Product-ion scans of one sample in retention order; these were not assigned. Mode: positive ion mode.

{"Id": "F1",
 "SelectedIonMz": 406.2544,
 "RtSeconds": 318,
 "data": [[119.0048, 2], [145.1081, 2], [166.0825, 7], [167.0849, 3], [170.0554, 2], [182.0481, 2], [187.0228, 2], [213.0471, 2], [217.0573, 2], [222.1103, 7], [223.1016, 3], [246.0665, 2], [250.1030, 5], [276.1268, 2], [285.0849, 2], [296.3509, 2], [303.0974, 2], [315.1618, 2], [339.1904, 2], [349.1688, 2], [349.7343, 2], [357.7223, 3], [366.7490, 2], [369.2850, 3], [391.2648, 2], [403.2252, 2], [404.2410, 100], [406.2522, 18]]}

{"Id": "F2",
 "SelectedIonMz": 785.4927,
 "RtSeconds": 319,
 "data": [[137.0638, 3], [164.0691, 5], [166.0834, 10], [167.0834, 3], [222.1122, 4], [248.8431, 3], [250.1064, 7], [258.2935, 3], [260.1331, 3], [319.0926, 3], [347.2221, 3], [376.2193, 3], [383.6639, 3], [385.1967, 3], [386.2578, 3], [388.2590, 3], [388.2879, 4], [389.7263, 3], [390.2614, 10], [402.2261, 6], [403.2288, 4], [404.2397, 100], [404.3716, 4], [405.2429, 18], [406.2526, 21], [413.6696, 3], [423.2657, 5], [520.8727, 3]]}

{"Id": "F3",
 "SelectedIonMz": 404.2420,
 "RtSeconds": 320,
 "data": [[142.0869, 2], [143.0882, 1], [144.0996, 2], [164.0678, 1], [166.0826, 4], [167.1427, 1], [168.1529, 1], [180.1010, 1], [181.0691, 1], [181.1049, 1], [193.1571, 1], [222.1149, 1], [250.1106, 1], [254.1357, 6], [255.1414, 5], [256.1458, 2], [259.1315, 2], [267.1408, 1], [346.9443, 1], [349.2570, 2], [366.2632, 1], [367.2674, 6], [368.2709, 3], [373.6798, 1], [383.2656, 2], [384.2729, 1], [402.2214, 4], [404.2408, 100]]}

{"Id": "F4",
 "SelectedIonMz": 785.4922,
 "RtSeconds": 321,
 "data": [[166.0853, 9], [205.1215, 5], [222.1049, 4], [229.0078, 5], [250.1023, 4], [268.1158, 5], [339.1892, 4], [350.2478, 4], [353.1779, 5], [357.0108, 4], [371.1602, 4], [385.2017, 6], [389.2368, 4], [390.2633, 6], [402.2236, 14], [403.2306, 5], [404.2403, 100], [404.3036, 4], [405.2427, 31], [406.2522, 12], [407.1783, 4], [407.2600, 12], [417.2357, 4], [423.2620, 4], [449.2067, 4], [557.9914, 4], [681.2795, 4], [694.4126, 4]]}

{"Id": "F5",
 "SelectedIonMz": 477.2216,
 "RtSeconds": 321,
 "data": [[142.0909, 10], [166.0843, 8], [176.0903, 12], [184.1323, 7], [220.0819, 7], [229.1283, 8], [242.1203, 11], [243.0317, 10], [250.1046, 100], [259.1389, 8], [263.1302, 8], [274.9141, 8], [277.0732, 7], [322.9547, 9], [327.6789, 7], [332.1761, 8], [340.1860, 10], [359.2179, 9], [388.2506, 11], [393.2313, 7], [407.2666, 9], [413.2368, 7], [419.2465, 10], [446.2503, 7], [453.8419, 8], [462.3272, 8], [474.3353, 8], [475.2844, 9]]}

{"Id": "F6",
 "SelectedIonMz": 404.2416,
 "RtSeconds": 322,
 "data": [[142.0882, 2], [143.0902, 1], [144.1026, 2], [145.1051, 1], [164.0685, 1], [166.0839, 2], [176.0693, 1], [181.1051, 1], [193.1666, 1], [194.1629, 1], [222.1084, 1], [227.1137, 1], [250.1081, 1], [254.1388, 11], [255.1423, 5], [256.1419, 2], [259.1352, 1], [366.2647, 5], [367.2697, 5], [368.2667, 2], [382.2535, 1], [383.2633, 1], [384.2704, 1], [400.2717, 3], [401.2709, 1], [402.2241, 2], [402.2949, 1], [404.2422, 100]]}

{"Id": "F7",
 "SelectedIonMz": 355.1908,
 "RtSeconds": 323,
 "data": [[135.1137, 6], [154.0872, 6], [212.2025, 6], [213.0790, 6], [223.1367, 6], [237.0927, 7], [249.1481, 8], [256.0852, 7], [261.1776, 6], [266.1642, 7], [269.1076, 7], [291.0266, 7], [297.1496, 6], [301.1427, 7], [304.9226, 6], [309.1739, 6], [309.2066, 8], [312.1874, 6], [314.1598, 7], [316.2091, 8], [318.2410, 6], [325.1785, 11], [327.8737, 8], [333.1746, 6], [339.1380, 6], [353.1915, 7], [353.2992, 11], [355.1903, 100]]}

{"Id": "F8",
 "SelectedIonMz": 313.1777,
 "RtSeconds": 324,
 "data": [[107.0848, 4], [119.0894, 3], [125.0304, 4], [126.1009, 3], [131.0818, 3], [149.0958, 4], [149.1322, 7], [150.0963, 3], [177.1219, 6], [191.1470, 4], [193.1230, 6], [211.1301, 6], [216.8227, 4], [235.0946, 3], [236.1467, 3], [237.1479, 3], [251.1565, 3], [271.1521, 3], [275.1976, 11], [276.2065, 3], [293.2120, 100], [294.2136, 49], [295.2179, 11], [296.2274, 5], [297.2251, 4], [311.2158, 4], [311.2562, 5], [313.1816, 7]]}

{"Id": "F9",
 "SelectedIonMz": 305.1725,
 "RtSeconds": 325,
 "data": [[107.0888, 6], [131.1001, 6], [132.0773, 6], [133.1063, 6], [135.1161, 5], [154.0158, 6], [160.0134, 6], [166.0897, 6], [176.1461, 6], [204.1510, 6], [207.8818, 7], [223.0567, 7], [227.1746, 5], [243.0446, 8], [246.8948, 5], [253.0750, 6], [259.1266, 6], [264.0645, 6], [267.7481, 8], [272.2021, 5], [276.1469, 6], [290.2106, 8], [293.2074, 6], [303.1919, 8], [303.2249, 12], [305.1715, 100]]}

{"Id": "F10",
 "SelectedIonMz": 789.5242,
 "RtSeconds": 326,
 "data": [[164.0670, 5], [166.0809, 3], [203.1370, 3], [205.1161, 3], [214.0885, 4], [222.1184, 4], [242.9297, 3], [266.9443, 4], [306.1266, 4], [352.1507, 4], [365.2034, 4], [389.2543, 3], [391.2449, 3], [396.2294, 3], [403.2208, 4], [403.3047, 4], [404.2430, 55], [405.2445, 13], [406.2573, 100], [407.2599, 21], [421.0627, 3], [443.3046, 4], [547.0872, 4], [581.1232, 3], [670.0132, 4], [697.0019, 6], [785.3564, 3], [789.5339, 4]]}

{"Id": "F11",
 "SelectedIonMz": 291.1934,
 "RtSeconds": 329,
 "data": [[119.0850, 4], [131.0907, 3], [133.0998, 3], [137.0988, 3], [147.1167, 3], [149.0276, 3], [155.0645, 3], [161.1354, 4], [163.1578, 3], [170.0058, 3], [173.1368, 3], [201.0457, 3], [219.0585, 3], [219.1717, 8], [221.1549, 3], [228.1862, 3], [229.9423, 3], [233.1131, 3], [246.1505, 3], [247.1695, 3], [247.2008, 3], [254.0252, 4], [262.0368, 3], [273.1809, 3], [275.2025, 9], [289.1178, 3], [289.1788, 4], [291.1930, 100]]}

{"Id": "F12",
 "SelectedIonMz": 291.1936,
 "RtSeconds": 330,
 "data": [[99.0423, 5], [107.0832, 6], [121.1005, 8], [129.0684, 3], [131.0841, 4], [133.0649, 4], [143.0845, 3], [156.0378, 4], [163.1148, 6], [183.1212, 3], [186.9983, 4], [201.1024, 4], [209.1203, 4], [217.1618, 4], [219.1756, 22], [231.1424, 4], [238.9228, 4], [243.1592, 3], [247.2168, 3], [253.1571, 4], [265.2202, 4], [271.0374, 4], [273.1867, 3], [275.1985, 10], [289.1516, 6], [289.1649, 5], [289.1740, 5], [291.1924, 100]]}

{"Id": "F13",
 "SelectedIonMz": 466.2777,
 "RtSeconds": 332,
 "data": [[84.0070, 7], [142.0720, 6], [144.1052, 6], [149.9865, 6], [171.0325, 6], [176.0454, 7], [176.0692, 9], [220.0643, 6], [222.1102, 7], [223.1099, 6], [226.0717, 6], [251.1059, 7], [278.0980, 11], [306.1303, 100], [307.1385, 12], [309.1388, 7], [381.2006, 8], [387.1261, 7], [400.8338, 6], [403.1962, 10], [404.3520, 7], [405.2556, 6], [406.2563, 9], [422.2514, 6], [426.1251, 10], [440.2315, 7], [440.2919, 6], [463.2437, 7]]}

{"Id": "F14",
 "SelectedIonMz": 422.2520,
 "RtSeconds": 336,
 "data": [[120.9449, 5], [138.0546, 7], [144.1002, 9], [154.0838, 18], [164.0674, 27], [166.0844, 45], [172.1065, 6], [193.0684, 5], [202.0856, 5], [204.1108, 6], [222.1092, 11], [223.1103, 5], [228.1208, 15], [229.1313, 7], [232.0911, 9], [250.1049, 100], [251.1086, 28], [253.0946, 10], [270.1401, 5], [276.1199, 6], [283.1001, 26], [284.1058, 9], [306.1305, 87], [307.1348, 26], [311.8988, 6], [404.2418, 11], [420.2415, 9], [422.2518, 56]]}

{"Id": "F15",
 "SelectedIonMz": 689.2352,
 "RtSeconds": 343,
 "data": [[109.1021, 10], [166.0844, 20], [180.0957, 17], [193.1030, 10], [235.1508, 11], [254.1397, 10], [336.2541, 17], [337.2558, 9], [345.1009, 11], [376.2443, 100], [377.2503, 44], [379.8730, 9], [381.1309, 11], [409.2213, 19], [410.2243, 13], [427.2293, 14], [537.7513, 10], [617.3818, 9], [625.2285, 46], [626.2332, 15], [627.2344, 40], [628.2360, 11], [629.2357, 9], [643.2328, 18], [671.4354, 13], [686.3719, 13], [687.2388, 68], [689.2371, 70]]}

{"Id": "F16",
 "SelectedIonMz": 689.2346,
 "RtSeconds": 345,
 "data": [[123.0618, 4], [166.0846, 5], [222.1041, 5], [245.1179, 4], [250.1005, 4], [336.2511, 23], [376.2448, 82], [377.2521, 24], [409.2191, 22], [410.2263, 8], [421.1146, 4], [427.2266, 7], [486.2117, 4], [559.7695, 4], [607.2425, 6], [609.2309, 5], [625.2354, 30], [626.2367, 9], [627.2366, 28], [628.2341, 6], [629.2358, 5], [643.2483, 9], [644.2476, 5], [645.2445, 6], [669.0535, 4], [687.2334, 86], [687.3835, 5], [689.2332, 100]]}

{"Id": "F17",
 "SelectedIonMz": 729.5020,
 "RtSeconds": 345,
 "data": [[139.0703, 5], [151.1659, 3], [166.0844, 13], [177.0660, 3], [183.1127, 3], [202.1364, 3], [222.1126, 3], [311.2521, 3], [314.8793, 3], [362.1811, 3], [372.1805, 3], [376.2451, 100], [377.2472, 29], [378.2484, 3], [390.2994, 3], [407.2221, 3], [407.2542, 3], [418.2198, 6], [419.2193, 3], [446.0608, 3], [468.2686, 4], [500.3433, 3], [514.8082, 4], [528.6096, 3], [601.7792, 3], [602.7073, 3], [687.6314, 3], [729.5125, 4]]}

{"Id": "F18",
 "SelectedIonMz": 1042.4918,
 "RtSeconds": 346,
 "data": [[166.0833, 4], [250.1038, 2], [260.0142, 2], [267.0868, 2], [290.0729, 2], [295.0431, 2], [336.2511, 4], [348.2057, 2], [375.2665, 3], [376.1577, 3], [376.2449, 100], [376.3584, 2], [377.1774, 3], [377.2484, 25], [377.3166, 2], [378.2496, 5], [411.2162, 2], [415.1972, 2], [573.3468, 2], [625.2362, 7], [626.2381, 3], [627.2300, 4], [628.2342, 3], [687.2249, 7], [688.2458, 6], [689.2387, 10], [690.2270, 3], [953.1068, 2]]}

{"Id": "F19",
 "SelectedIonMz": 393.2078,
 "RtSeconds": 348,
 "data": [[134.9426, 9], [146.0158, 9], [165.0754, 9], [166.0870, 8], [192.9813, 8], [210.1318, 8], [216.9371, 11], [235.1233, 8], [268.1389, 8], [275.2049, 9], [304.2072, 11], [315.1966, 49], [317.1797, 9], [317.2029, 8], [319.2272, 9], [322.1061, 8], [347.1708, 9], [357.9520, 8], [361.2469, 10], [364.2076, 10], [364.2529, 9], [366.1927, 9], [373.9881, 9], [377.2746, 10], [390.3035, 9], [391.1912, 9], [391.2456, 21], [393.2064, 100]]}

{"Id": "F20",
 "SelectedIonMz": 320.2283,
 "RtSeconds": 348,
 "data": [[109.9645, 8], [137.9252, 8], [158.0706, 8], [158.1006, 11], [159.1183, 8], [163.1097, 7], [175.0198, 9], [207.0159, 7], [243.0382, 11], [258.1213, 9], [262.0017, 14], [262.1774, 6], [264.2455, 7], [275.2049, 9], [277.2160, 10], [281.9850, 7], [300.2079, 7], [301.2129, 50], [302.0934, 8], [302.2149, 24], [303.2222, 11], [317.2037, 11], [318.1659, 9], [318.2415, 100], [320.2238, 51]]}

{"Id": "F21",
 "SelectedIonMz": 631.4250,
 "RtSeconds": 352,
 "data": [[145.0648, 11], [152.0693, 14], [166.0843, 20], [205.1044, 13], [206.1143, 53], [209.0827, 11], [217.0453, 11], [295.1594, 11], [317.1808, 53], [318.2379, 21], [319.2301, 18], [320.2563, 13], [335.1876, 68], [336.1918, 15], [336.2515, 100], [337.2500, 36], [338.2578, 12], [351.1844, 22], [353.1989, 24], [376.2470, 88], [377.2505, 25], [378.2605, 11], [404.2398, 18], [595.3995, 33], [596.3959, 19], [613.4043, 39], [614.4171, 16], [631.4179, 13]]}

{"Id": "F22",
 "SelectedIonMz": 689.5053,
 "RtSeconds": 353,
 "data": [[152.0691, 10], [153.0685, 3], [166.0824, 9], [179.8526, 3], [179.9700, 3], [190.0807, 3], [206.1131, 8], [222.1120, 3], [250.1027, 4], [257.8749, 4], [301.1699, 6], [317.1994, 6], [336.2471, 24], [337.2508, 8], [355.1780, 3], [374.2366, 3], [376.2448, 100], [377.2479, 12], [389.1532, 3], [392.2386, 4], [393.2102, 3], [404.2430, 4], [409.2227, 6], [415.1731, 3], [417.2398, 3], [434.2838, 4], [436.2308, 3], [619.3698, 4]]}

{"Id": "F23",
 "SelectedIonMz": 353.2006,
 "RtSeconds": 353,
 "data": [[95.0893, 8], [123.1168, 9], [124.0840, 8], [128.0702, 18], [129.0728, 10], [130.0880, 11], [154.0451, 9], [180.1890, 10], [190.1658, 8], [201.0260, 9], [210.0767, 9], [223.1068, 8], [238.1479, 8], [243.2055, 9], [264.8959, 8], [277.1759, 9], [279.2009, 9], [282.1418, 10], [315.1728, 11], [317.1826, 15], [318.1975, 11], [332.1761, 8], [333.2507, 12], [335.1827, 18], [336.2550, 100], [337.2580, 29], [346.7293, 11], [350.3000, 8]]}

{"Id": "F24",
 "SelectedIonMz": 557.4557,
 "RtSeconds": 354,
 "data": [[151.1514, 12], [161.1345, 13], [180.0689, 11], [203.1849, 14], [233.1649, 13], [242.2805, 18], [245.1150, 11], [254.1454, 14], [269.1858, 13], [271.0765, 11], [301.1754, 100], [302.1771, 59], [357.2855, 12], [365.2827, 12], [376.2442, 28], [377.2412, 11], [401.3421, 14], [412.1938, 17], [446.7425, 13], [473.3241, 15], [509.3322, 15], [510.3614, 11], [521.4364, 13], [525.3824, 12], [537.3871, 19], [538.3774, 16], [539.4414, 24], [557.4586, 44]]}

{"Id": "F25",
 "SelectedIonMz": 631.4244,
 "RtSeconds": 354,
 "data": [[133.1015, 4], [152.0704, 6], [166.0817, 4], [190.1000, 6], [208.0933, 4], [211.9097, 4], [238.1418, 4], [277.1097, 6], [279.1927, 6], [287.9989, 4], [301.1822, 4], [305.1762, 5], [335.1850, 14], [336.2429, 8], [351.1760, 5], [353.1977, 8], [354.1914, 4], [363.1632, 4], [372.6956, 4], [374.7811, 4], [376.2456, 100], [377.2489, 20], [385.7019, 5], [404.2422, 7], [421.2131, 4], [435.3528, 4], [595.4041, 6], [613.4061, 11]]}

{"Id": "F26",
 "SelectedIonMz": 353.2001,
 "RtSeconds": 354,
 "data": [[95.0874, 11], [121.1069, 8], [128.0690, 30], [130.0854, 11], [142.0856, 9], [147.1168, 5], [207.1719, 5], [209.1288, 6], [211.1079, 5], [237.1110, 5], [242.2908, 7], [255.1273, 6], [280.1229, 5], [280.2328, 7], [297.1461, 6], [305.9312, 8], [311.1309, 9], [312.1204, 6], [315.1905, 6], [317.1759, 14], [331.1685, 6], [335.1921, 5], [336.2519, 100], [337.2559, 26], [338.2545, 8], [351.2543, 7], [351.3039, 6], [353.1957, 9]]}

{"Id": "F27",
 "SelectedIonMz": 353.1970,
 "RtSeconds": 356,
 "data": [[121.1024, 13], [123.1236, 15], [128.0688, 49], [133.0623, 11], [142.0844, 9], [147.1190, 12], [152.1046, 10], [154.0202, 9], [155.1090, 10], [176.0742, 12], [193.1575, 18], [194.1577, 8], [220.0728, 10], [222.0732, 13], [251.1056, 9], [263.2300, 12], [278.1042, 9], [279.1873, 9], [287.0333, 9], [289.0939, 9], [311.1292, 11], [317.1735, 9], [323.1404, 10], [331.1789, 10], [336.2530, 100], [337.2558, 44], [338.2657, 11], [351.2520, 9]]}

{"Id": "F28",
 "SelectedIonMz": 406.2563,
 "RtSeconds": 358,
 "data": [[107.9634, 13], [123.0814, 11], [128.9865, 12], [142.0835, 14], [149.0807, 10], [155.0889, 10], [164.0657, 12], [224.9055, 10], [238.1032, 18], [262.1554, 11], [263.2361, 10], [285.1040, 10], [291.1886, 9], [294.0006, 11], [294.1338, 10], [305.1441, 11], [320.2378, 9], [322.1611, 11], [331.1893, 11], [341.2045, 38], [343.1540, 11], [360.8862, 10], [367.6744, 10], [375.1847, 10], [403.2925, 13], [404.2352, 55], [404.3075, 23], [406.2521, 100]]}

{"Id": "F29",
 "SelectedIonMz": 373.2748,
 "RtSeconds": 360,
 "data": [[97.0458, 13], [105.0734, 19], [110.0665, 14], [132.0952, 13], [135.1134, 14], [143.0842, 14], [160.0784, 15], [163.1475, 16], [222.1355, 17], [229.1491, 15], [243.1618, 14], [255.2223, 13], [261.0420, 13], [273.2202, 13], [277.2106, 18], [295.1625, 15], [311.1608, 14], [313.1722, 14], [317.1755, 14], [330.1945, 26], [341.1297, 15], [343.2430, 14], [350.1581, 15], [354.3567, 16], [365.7160, 19], [367.6750, 15], [371.2209, 14], [373.2710, 100]]}

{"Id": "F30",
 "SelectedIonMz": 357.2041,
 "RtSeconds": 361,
 "data": [[122.1053, 4], [123.0308, 3], [127.0747, 3], [137.0627, 4], [142.0848, 7], [143.0936, 3], [144.0997, 3], [151.0117, 3], [191.0640, 7], [193.1550, 3], [199.0580, 3], [205.1953, 3], [220.9390, 4], [240.9260, 4], [252.1504, 4], [258.8854, 3], [272.1289, 4], [277.1761, 6], [279.1937, 5], [285.1413, 3], [313.1834, 3], [315.6954, 4], [315.9501, 3], [319.2288, 3], [320.3342, 4], [337.2567, 12], [355.2739, 4], [357.2032, 100]]}

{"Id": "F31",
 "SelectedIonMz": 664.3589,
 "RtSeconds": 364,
 "data": [[97.0643, 11], [134.0538, 10], [134.0995, 21], [167.0835, 9], [183.1075, 9], [228.1231, 9], [230.1521, 18], [238.0312, 10], [258.1461, 13], [259.1484, 9], [264.1093, 9], [279.1110, 10], [313.1520, 9], [319.0146, 9], [333.2106, 10], [343.2212, 25], [362.2306, 11], [371.2254, 9], [382.2114, 9], [397.9459, 9], [406.2631, 9], [409.2122, 23], [427.2126, 11], [442.0580, 9], [538.3153, 9], [539.7325, 10], [616.9065, 9], [664.3552, 100]]}

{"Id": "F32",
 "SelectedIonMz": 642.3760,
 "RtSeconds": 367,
 "data": [[112.0754, 26], [113.0804, 14], [127.0752, 19], [134.0973, 22], [135.0953, 12], [137.0968, 12], [224.1298, 23], [229.1167, 10], [256.1515, 18], [257.3036, 10], [258.1508, 92], [259.1542, 27], [306.1406, 14], [315.1875, 11], [341.1785, 12], [347.2119, 11], [415.2469, 11], [468.2182, 11], [503.3319, 11], [513.3007, 29], [516.3090, 100], [517.3091, 27], [518.3176, 23], [521.7057, 11], [549.1841, 11], [591.7749, 11], [610.3358, 13], [640.3503, 13]]}

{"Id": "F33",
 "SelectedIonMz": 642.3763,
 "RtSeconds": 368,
 "data": [[99.0463, 8], [112.0748, 23], [134.0978, 17], [160.0813, 10], [178.1247, 12], [193.1196, 7], [195.1106, 7], [225.1260, 7], [248.1654, 7], [256.1579, 13], [257.1648, 8], [258.1483, 100], [259.1584, 16], [276.1588, 7], [346.2259, 8], [359.2448, 8], [376.2543, 8], [388.2299, 8], [422.7877, 7], [487.1172, 8], [513.3039, 10], [516.3057, 71], [517.3115, 37], [518.3126, 8], [563.7946, 8], [592.3632, 8], [624.2006, 7], [642.3710, 10]]}

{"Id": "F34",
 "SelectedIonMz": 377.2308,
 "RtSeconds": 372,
 "data": [[122.0550, 2], [166.0814, 2], [169.1195, 2], [191.1441, 2], [238.2186, 2], [242.1049, 2], [261.1806, 2], [281.0363, 2], [299.1702, 2], [304.2660, 2], [305.1936, 2], [315.1622, 2], [317.1794, 2], [317.2071, 2], [320.6769, 2], [321.2367, 2], [333.1381, 2], [334.1758, 3], [342.1638, 2], [343.1033, 2], [343.9222, 2], [351.1845, 3], [352.1816, 3], [355.1877, 2], [374.2418, 3], [375.1395, 2], [375.2464, 3], [377.2306, 100]]}

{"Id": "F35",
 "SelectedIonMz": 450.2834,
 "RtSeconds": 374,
 "data": [[121.0478, 5], [164.0696, 4], [166.0828, 10], [167.0884, 6], [173.0949, 3], [205.0862, 4], [220.0937, 5], [222.1071, 13], [234.1109, 4], [250.0997, 5], [251.1060, 4], [260.1245, 4], [277.1282, 4], [304.1791, 4], [306.1316, 90], [307.1347, 20], [308.1234, 4], [309.1526, 4], [309.7479, 4], [373.1952, 4], [414.2773, 4], [416.2794, 4], [420.0292, 4], [432.2689, 11], [433.2759, 8], [434.2746, 6], [448.2328, 5], [450.2839, 100]]}

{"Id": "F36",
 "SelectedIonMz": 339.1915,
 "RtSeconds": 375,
 "data": [[97.1028, 16], [133.0625, 7], [135.0258, 8], [159.1157, 8], [164.0311, 7], [166.1229, 9], [207.1139, 14], [214.9132, 7], [226.0819, 8], [229.1027, 9], [237.0958, 6], [272.0902, 7], [275.2180, 8], [290.1750, 8], [292.2570, 8], [292.8902, 8], [299.1623, 46], [300.1640, 11], [310.0389, 7], [315.2154, 7], [317.1714, 7], [319.2281, 7], [320.9124, 7], [329.0929, 8], [336.2259, 7], [337.1727, 13], [337.2027, 10], [339.1915, 100]]}

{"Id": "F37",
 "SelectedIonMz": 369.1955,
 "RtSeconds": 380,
 "data": [[95.0839, 21], [97.0673, 9], [107.0905, 9], [125.0969, 9], [139.1156, 10], [142.1216, 10], [153.1196, 8], [179.1846, 9], [197.1644, 9], [207.1730, 27], [208.1797, 10], [209.1903, 12], [223.2046, 12], [228.1970, 9], [235.2005, 13], [253.2230, 9], [261.2220, 8], [264.1963, 9], [301.2861, 17], [301.3735, 10], [318.8933, 9], [319.2976, 48], [335.2963, 9], [336.3218, 24], [337.3118, 34], [354.3345, 100], [355.3150, 36], [367.2259, 11]]}

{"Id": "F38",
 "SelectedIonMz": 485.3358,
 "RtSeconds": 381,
 "data": [[109.1061, 9], [159.0101, 6], [187.0742, 14], [197.0780, 8], [233.1313, 7], [240.0991, 8], [259.1933, 8], [274.9767, 7], [305.1812, 7], [306.1897, 9], [337.2372, 7], [357.2364, 9], [364.7349, 8], [370.2634, 11], [388.2855, 43], [389.2855, 21], [393.8551, 7], [419.1863, 8], [421.1271, 7], [428.8613, 7], [438.3060, 7], [441.1356, 8], [443.1989, 12], [444.7883, 7], [467.3648, 7], [483.1185, 7], [483.2535, 7], [485.3342, 100]]}

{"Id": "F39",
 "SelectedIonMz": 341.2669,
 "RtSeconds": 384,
 "data": [[134.9466, 4], [149.0903, 3], [157.1054, 4], [179.0761, 3], [185.1540, 4], [209.1453, 3], [210.1452, 3], [213.1042, 4], [226.9245, 3], [244.8898, 3], [248.1679, 3], [263.1186, 3], [263.2068, 5], [270.9347, 4], [283.2317, 3], [295.1653, 3], [296.9083, 3], [298.1343, 3], [299.1588, 3], [301.2347, 3], [320.1699, 4], [321.2356, 5], [322.2423, 3], [325.2081, 3], [329.9297, 3], [339.1886, 9], [339.2384, 3], [341.2657, 100]]}

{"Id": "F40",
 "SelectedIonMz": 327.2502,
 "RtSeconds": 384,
 "data": [[185.0484, 7], [193.0164, 6], [195.1681, 6], [199.0436, 8], [201.8558, 8], [221.8474, 7], [233.1275, 6], [242.9037, 9], [244.1398, 7], [252.8774, 10], [264.1343, 6], [283.0542, 8], [287.1338, 8], [289.1575, 7], [309.2881, 8], [320.3301, 6], [325.2504, 7], [327.2477, 100]]}

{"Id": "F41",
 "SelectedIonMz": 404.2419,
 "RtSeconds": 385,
 "data": [[164.0714, 2], [174.0858, 2], [175.1456, 3], [183.0748, 3], [202.0456, 2], [202.0909, 2], [221.0992, 5], [229.1489, 2], [233.1430, 2], [259.2024, 2], [276.1188, 42], [277.1232, 12], [278.1286, 4], [279.0107, 2], [283.2622, 2], [303.6962, 3], [306.0941, 2], [337.1854, 2], [344.1909, 2], [353.7309, 2], [356.1569, 2], [361.1398, 2], [379.2824, 2], [387.1486, 3], [387.2519, 4], [387.3249, 3], [402.2246, 3], [404.2397, 100]]}

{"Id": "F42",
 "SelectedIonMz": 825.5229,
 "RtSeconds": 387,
 "data": [[166.0810, 2], [222.1089, 2], [390.2618, 100], [391.2639, 20], [392.2658, 3], [458.2483, 24], [459.2501, 7], [460.2531, 2], [757.5315, 4], [758.5366, 2]]}

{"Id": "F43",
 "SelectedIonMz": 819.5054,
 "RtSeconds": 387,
 "data": [[166.0894, 4], [210.0448, 5], [228.0514, 5], [256.0898, 7], [257.0918, 6], [274.0909, 4], [284.0801, 29], [285.0825, 9], [289.1616, 3], [302.0880, 18], [303.0916, 4], [363.1212, 5], [390.2603, 100], [391.1532, 10], [391.2632, 6], [392.1523, 3], [409.1633, 25], [410.1662, 10], [437.1963, 6], [451.2153, 3], [452.2316, 38], [453.2326, 13], [458.2476, 28], [470.2421, 5], [605.3490, 6], [606.3476, 3], [757.5294, 8], [819.5024, 43]]}

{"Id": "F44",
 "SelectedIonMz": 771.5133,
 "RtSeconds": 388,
 "data": [[166.0839, 1], [276.1195, 4], [278.1226, 1], [350.2747, 1], [374.8115, 1], [390.2603, 15], [391.2630, 5], [404.2382, 14], [405.2412, 2], [406.2354, 100], [407.2391, 23], [408.2336, 6], [409.2435, 2], [586.8704, 1]]}

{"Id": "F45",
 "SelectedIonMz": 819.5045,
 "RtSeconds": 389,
 "data": [[166.0843, 3], [222.1097, 3], [228.0544, 8], [238.0778, 4], [246.0634, 9], [274.0964, 4], [284.0781, 14], [302.0888, 8], [302.1230, 4], [304.0952, 3], [306.1313, 4], [378.1895, 3], [390.2606, 100], [391.1545, 6], [391.2642, 3], [409.1650, 17], [410.1533, 3], [437.1942, 6], [438.2001, 6], [450.2176, 4], [450.2757, 10], [451.2861, 4], [452.2296, 23], [453.2331, 11], [458.2466, 26], [559.2925, 3], [757.5380, 5], [819.4999, 13]]}

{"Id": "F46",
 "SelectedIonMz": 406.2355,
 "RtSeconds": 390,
 "data": [[91.0704, 5], [95.0833, 5], [142.0847, 4], [145.1005, 4], [154.1264, 4], [164.0417, 4], [172.0253, 5], [210.0475, 4], [261.1524, 5], [263.1297, 5], [275.1610, 5], [287.1790, 9], [295.1145, 4], [303.1732, 8], [348.1570, 4], [360.1747, 4], [368.2130, 4], [378.1967, 6], [378.2488, 12], [379.2593, 4], [381.7596, 5], [385.1503, 4], [387.2501, 69], [387.7539, 34], [388.2484, 8], [404.2388, 5], [404.2751, 4], [406.2362, 100]]}

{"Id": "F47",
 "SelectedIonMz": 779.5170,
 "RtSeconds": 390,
 "data": [[142.0849, 33], [144.1045, 10], [216.0607, 10], [232.1144, 13], [242.1344, 9], [262.1036, 37], [270.1252, 60], [288.1372, 32], [289.1397, 19], [290.1324, 40], [323.1476, 10], [350.2683, 38], [351.2698, 13], [368.2857, 11], [390.2605, 14], [395.2104, 21], [408.2361, 22], [409.2386, 15], [411.2156, 8], [412.2494, 10], [423.2042, 34], [438.2808, 14], [591.3619, 19], [611.3629, 17], [759.5063, 100], [760.5114, 45], [761.5049, 28], [779.5167, 23]]}

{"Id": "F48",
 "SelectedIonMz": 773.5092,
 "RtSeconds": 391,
 "data": [[207.1710, 1], [303.1726, 1], [350.2693, 2], [390.2602, 2], [391.2564, 3], [404.2434, 2], [406.2344, 100], [407.2383, 24], [408.2342, 11], [409.2376, 3], [593.4089, 1], [759.5090, 1], [771.4791, 1]]}

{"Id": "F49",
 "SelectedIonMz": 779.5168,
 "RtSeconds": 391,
 "data": [[142.0858, 18], [234.0733, 9], [262.1048, 11], [270.1266, 62], [288.1376, 71], [289.1388, 16], [290.1352, 19], [350.2660, 23], [351.2762, 16], [384.2104, 10], [390.2576, 10], [395.2124, 14], [406.2284, 16], [407.2397, 11], [408.2341, 27], [409.2340, 10], [411.2114, 8], [423.2068, 16], [440.2742, 11], [563.3708, 10], [591.3539, 19], [593.3908, 8], [611.3649, 19], [612.3565, 14], [759.5059, 100], [760.5084, 44], [761.5135, 17], [779.5106, 15]]}

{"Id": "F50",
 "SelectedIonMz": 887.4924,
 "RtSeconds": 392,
 "data": [[152.9813, 12], [170.9938, 9], [222.1119, 16], [260.0203, 39], [261.0241, 11], [264.1225, 10], [278.0289, 32], [306.0602, 24], [307.0650, 17], [324.0707, 69], [325.0742, 10], [352.1025, 18], [390.2581, 100], [406.1833, 21], [407.1908, 12], [474.2178, 19], [504.2921, 9], [505.1815, 10], [520.2184, 55], [521.2208, 13], [522.2222, 10], [522.2978, 38], [523.1906, 27], [523.2997, 11], [524.1904, 8], [524.3139, 10], [673.3373, 20], [757.5295, 10]]}

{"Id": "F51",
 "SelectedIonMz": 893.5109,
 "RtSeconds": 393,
 "data": [[166.0830, 4], [222.1118, 3], [278.0324, 3], [288.0189, 2], [324.0695, 4], [326.0881, 2], [350.2769, 3], [356.0935, 3], [390.2609, 100], [391.2634, 27], [392.2651, 4], [406.1869, 4], [408.1880, 2], [458.2462, 2], [467.9370, 2], [522.2115, 2], [522.3030, 5], [523.3048, 3], [523.3967, 2], [524.3062, 2], [526.2336, 9], [527.2308, 3], [528.3184, 2], [704.8829, 2], [757.5315, 19], [758.5357, 12], [759.5380, 3], [813.8905, 2]]}

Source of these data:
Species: Cyanobacteria
Acquired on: maXis
Preparation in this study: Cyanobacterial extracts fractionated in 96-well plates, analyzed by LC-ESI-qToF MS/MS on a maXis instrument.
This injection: method: LC-ESI-qToF MS/MS, maXis
Dataset: Cyanobacteria
